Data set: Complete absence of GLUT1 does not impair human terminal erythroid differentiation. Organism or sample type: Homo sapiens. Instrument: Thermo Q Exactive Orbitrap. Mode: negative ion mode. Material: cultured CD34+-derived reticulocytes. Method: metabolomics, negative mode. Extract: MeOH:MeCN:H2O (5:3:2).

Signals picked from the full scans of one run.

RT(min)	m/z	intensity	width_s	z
2.01	744.553	8.8e3	12	-
2.01	471.380	8.6e3	3	-
2.01	824.543	8.6e3	5	-
2.01	934.454	7.7e3	5	-
2.01	347.093	7.6e3	6	-
2.01	854.590	7.3e3	6	-
2.02	277.144	2.1e4	2	-
2.02	751.548	2.1e4	3	-
2.02	251.165	1.8e4	2	-
2.02	249.186	1.4e4	2	-
2.02	283.191	1.3e4	6	-
2.02	796.547	1.2e4	5	-
2.02	910.453	1.2e4	8	1
2.02	784.510	1.1e4	4	-
2.02	858.622	1.1e4	5	-
2.02	764.551	1.1e4	10	-
2.02	856.507	9.2e3	3	-
2.02	673.481	6.8e3	4	-
2.02	357.122	2.7e4	12	-
2.02	822.569	1.9e4	8	1
2.02	806.498	1.4e4	6	-
2.02	177.091	1.4e4	1	-
2.02	829.578	1.2e4	6	-
2.02	359.262	1.2e4	18	-
2.02	463.232	1.0e4	3	-
2.02	847.582	9.2e3	7	-
2.02	228.168	7.3e3	3	-
2.02	392.292	6.2e3	4	-
2.02	343.231	5.6e3	6	-
2.03	837.546	1.4e4	7	-
2.03	779.560	1.0e4	9	-
2.03	746.533	9.0e3	11	-
2.04	447.063	1.4e4	3	1
2.04	180.065	1.1e4	2	-
2.04	279.232	6.6e3	11	-
2.04	479.319	3.8e4	1	-
2.04	241.144	2.4e4	2	-
2.04	263.165	1.6e4	3	-
2.04	154.062	9.9e3	2	-
2.04	225.007	8.4e3	3	-
2.04	358.123	5.1e3	3	-
2.05	258.052	2.9e4	2	-
2.05	243.196	2.9e4	3	-
2.05	219.102	1.5e4	2	-
2.05	873.515	1.4e4	3	1
2.05	207.138	8.9e3	5	-
2.05	243.084	6.4e3	2	-
2.05	358.250	5.4e3	5	-
2.05	295.228	4.5e3	3	-
2.06	227.165	4.4e4	6	-
2.06	267.114	3.0e4	2	-
2.06	191.107	1.8e4	5	-
2.06	297.207	3.9e3	3	-
2.07	241.180	4.5e4	5	1
2.07	389.076	4.5e4	2	1
2.07	425.053	3.4e4	2	-
2.07	285.207	2.8e4	3	-
2.07	427.049	1.6e4	2	-
2.07	367.160	1.5e4	19	-
2.07	452.072	1.4e4	2	-
2.07	459.202	9.9e3	3	-
2.08	222.076	2.3e4	2	-
2.08	309.171	1.9e4	2	-
2.08	307.077	1.9e4	2	-
2.08	311.222	1.7e4	6	-
2.08	581.873	7.6e3	5	-
2.08	161.099	4.9e3	5	-
2.08	297.243	4.2e3	4	-
2.08	289.087	2.3e4	2	-
2.08	354.202	6.6e3	4	-
2.08	266.151	5.6e3	5	-
2.08	639.127	4.7e3	5	-
2.08	409.261	4.5e3	3	-
2.09	577.350	4.6e4	2	-
2.09	313.157	3.8e4	2	-
2.09	393.101	3.5e4	2	-
2.09	205.159	2.6e4	2	-
2.09	361.142	2.5e4	2	-
2.09	253.181	2.5e4	3	-
2.09	607.475	2.2e4	2	-
2.09	583.384	1.9e4	2	-
2.09	661.363	1.6e4	2	-
2.09	335.139	1.5e4	2	-
2.09	120.895	1.3e4	9	-
2.09	315.136	1.2e4	2	-
2.09	378.132	1.0e4	2	-
2.09	723.980	1.0e4	3	-
2.09	699.979	7.8e3	3	-
2.09	438.252	6.8e3	3	-
2.09	512.360	6.8e3	3	-
2.09	785.509	5.6e3	5	-
2.09	216.012	5.2e3	7	-
2.09	329.233	4.8e3	3	-
2.10	312.149	3.5e4	2	-
2.10	339.168	3.2e4	1	-
2.10	231.175	2.8e4	2	-
2.10	243.160	1.3e4	2	-
2.10	362.158	1.3e4	2	-
2.10	144.922	1.2e4	3	-
2.10	291.160	9.1e3	2	-
2.10	242.175	4.5e3	4	-
2.10	250.144	4.5e3	3	-
2.10	327.217	1.6e4	3	-
2.10	877.545	1.2e4	2	-
2.10	128.034	5.5e3	5	-
2.10	68.994	3.4e3	2	-
2.11	181.159	3.1e4	2	-
2.11	817.502	9.6e3	2	-
2.11	529.138	9.4e3	3	-
2.11	309.207	8.2e3	5	-
2.12	263.165	4.2e4	1	-
2.12	403.252	2.6e4	23	-
2.12	195.044	8.9e3	13	-
2.12	429.244	7.9e3	8	-
2.12	255.196	3.7e4	8	1
2.12	315.254	2.7e4	4	-
2.12	373.045	2.4e4	2	-
2.12	323.186	2.0e4	1	-
2.12	76.986	1.9e4	1	-
2.12	379.216	1.9e4	2	-
2.12	75.989	1.9e4	1	-
2.12	247.170	1.8e4	2	-
2.12	761.580	1.1e4	7	-
2.12	795.549	1.0e4	3	-
2.12	150.008	8.6e3	4	-
2.12	819.594	7.6e3	5	-
2.12	341.251	7.0e3	14	-
2.12	769.558	6.8e3	13	-
2.13	257.176	4.0e4	2	-
2.13	339.181	3.1e4	1	-
2.13	793.502	2.0e4	2	-
2.13	843.517	1.7e4	2	1
2.13	489.146	8.7e3	8	-
2.13	514.239	8.3e3	7	-
2.13	684.956	7.5e3	10	-
2.13	417.267	6.6e3	13	-
2.13	737.537	7.1e3	12	-
2.13	807.588	4.8e3	2	-
2.14	152.885	2.6e4	4	-
2.14	438.252	5.9e3	4	-
2.14	131.070	5.4e3	13	-
2.15	118.898	2.4e4	4	-
2.15	393.264	2.4e4	1	-
2.15	501.069	1.2e4	3	-
2.15	226.024	6.1e3	5	-
2.16	167.019	3.7e4	2	-
2.16	501.434	3.1e4	2	1
2.16	445.084	2.8e4	3	1
2.16	819.519	2.2e4	4	1
2.16	499.071	2.2e4	2	-
2.16	526.090	2.1e4	3	1
2.16	239.165	2.0e4	3	-
2.16	463.095	1.6e4	2	-
2.16	225.007	1.2e4	2	-
2.16	869.533	9.7e3	3	-
2.16	548.238	6.9e3	6	-
2.16	289.087	6.7e3	5	-
2.16	343.230	6.6e3	4	-
2.16	445.207	5.7e3	3	-
2.16	421.262	5.6e3	5	-
2.16	829.578	5.5e3	3	-
2.16	409.272	4.7e3	3	-
2.16	564.344	1.4e4	3	1
2.16	589.337	8.7e3	6	-
2.16	75.007	5.7e3	3	-
2.16	122.023	5.5e3	5	-
2.16	341.233	4.8e3	3	-
2.17	295.227	3.8e4	3	1
2.18	404.254	6.2e3	3	-
2.19	243.196	1.8e4	2	-
2.19	180.032	9.0e3	3	-
2.19	344.270	6.1e3	4	-
2.19	111.018	6.0e3	7	-
2.19	419.300	5.5e3	4	-
2.19	379.244	5.2e3	5	-
2.19	122.031	5.1e3	4	-
2.19	221.154	4.3e4	2	-
2.19	669.401	4.1e4	2	1
2.19	343.170	3.2e4	7	-
2.19	313.238	2.9e4	2	-
2.19	845.533	2.4e4	3	-
2.19	357.246	2.4e4	25	1
2.19	539.338	2.1e4	2	-
2.19	413.166	1.8e4	8	-
2.19	522.389	1.6e4	5	-
2.19	355.249	1.3e4	2	-
2.19	619.421	1.2e4	3	-
2.19	187.097	9.5e3	8	-
2.19	267.196	9.5e3	12	-
2.19	161.099	8.3e3	5	-
2.19	169.086	8.1e3	5	-
2.19	173.081	6.4e3	11	-
2.19	600.203	5.9e3	2	-
2.19	245.102	5.8e3	3	-
2.19	759.618	5.5e3	3	-
2.19	474.222	5.2e3	3	-
2.19	152.034	5.0e3	4	-
2.19	585.528	5.0e3	2	-
2.19	150.001	4.4e3	3	-
2.20	423.112	3.2e4	2	-
